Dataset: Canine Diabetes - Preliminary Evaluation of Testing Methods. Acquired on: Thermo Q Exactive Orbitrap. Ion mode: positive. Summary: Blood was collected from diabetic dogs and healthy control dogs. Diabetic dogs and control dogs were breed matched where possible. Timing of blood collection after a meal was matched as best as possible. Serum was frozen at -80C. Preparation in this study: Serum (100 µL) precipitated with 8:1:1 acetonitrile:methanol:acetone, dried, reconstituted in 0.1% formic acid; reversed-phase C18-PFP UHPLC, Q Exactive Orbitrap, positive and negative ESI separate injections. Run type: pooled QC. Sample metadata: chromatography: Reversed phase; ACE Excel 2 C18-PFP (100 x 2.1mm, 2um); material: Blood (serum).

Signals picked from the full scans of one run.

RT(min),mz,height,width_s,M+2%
1.25,189.123,3.4e6,2,-
1.27,130.086,3.6e7,3,-
1.28,148.042,8.3e6,4,5
1.28,162.076,7.1e6,3,1
1.29,115.050,4.9e6,2,-
1.35,182.985,2.2e6,36,-
1.36,99.531,4.4e6,34,-
1.38,150.058,8.6e7,3,5
1.38,133.032,7.9e6,3,4
1.38,104.053,2.8e6,3,5
1.39,229.118,2.5e6,3,-
1.40,245.076,3.6e6,3,2
1.49,186.112,5.5e6,3,1
1.55,123.055,4.7e6,3,-
1.56,90.526,7.5e6,32,-
1.57,146.092,2.5e6,3,-
1.58,158.117,2.5e6,4,-
1.74,231.083,2.6e6,4,-
1.76,148.096,4.6e6,3,-
1.77,169.035,1.5e8,4,1
1.77,337.063,7.4e6,3,2
1.77,130.050,1.1e8,4,1
1.77,259.092,6.0e6,3,2
1.77,152.031,7.2e6,4,1
1.78,185.030,2.3e6,4,-
1.79,132.065,5.2e6,3,-
1.79,204.097,2.2e6,3,-
1.94,182.103,2.2e6,5,-
1.95,128.070,3.6e6,4,-
1.96,137.046,8.3e7,3,-
1.96,155.081,2.7e7,3,-
1.96,159.027,7.8e6,5,-
1.96,295.065,6.0e6,4,-
2.08,87.044,6.5e6,3,-
2.16,160.096,2.4e6,3,-
2.18,154.083,6.6e6,3,-
2.18,132.102,5.3e8,4,-
2.18,86.096,3.7e7,4,-
2.23,146.081,3.6e6,4,-
2.25,101.023,3.1e6,3,-
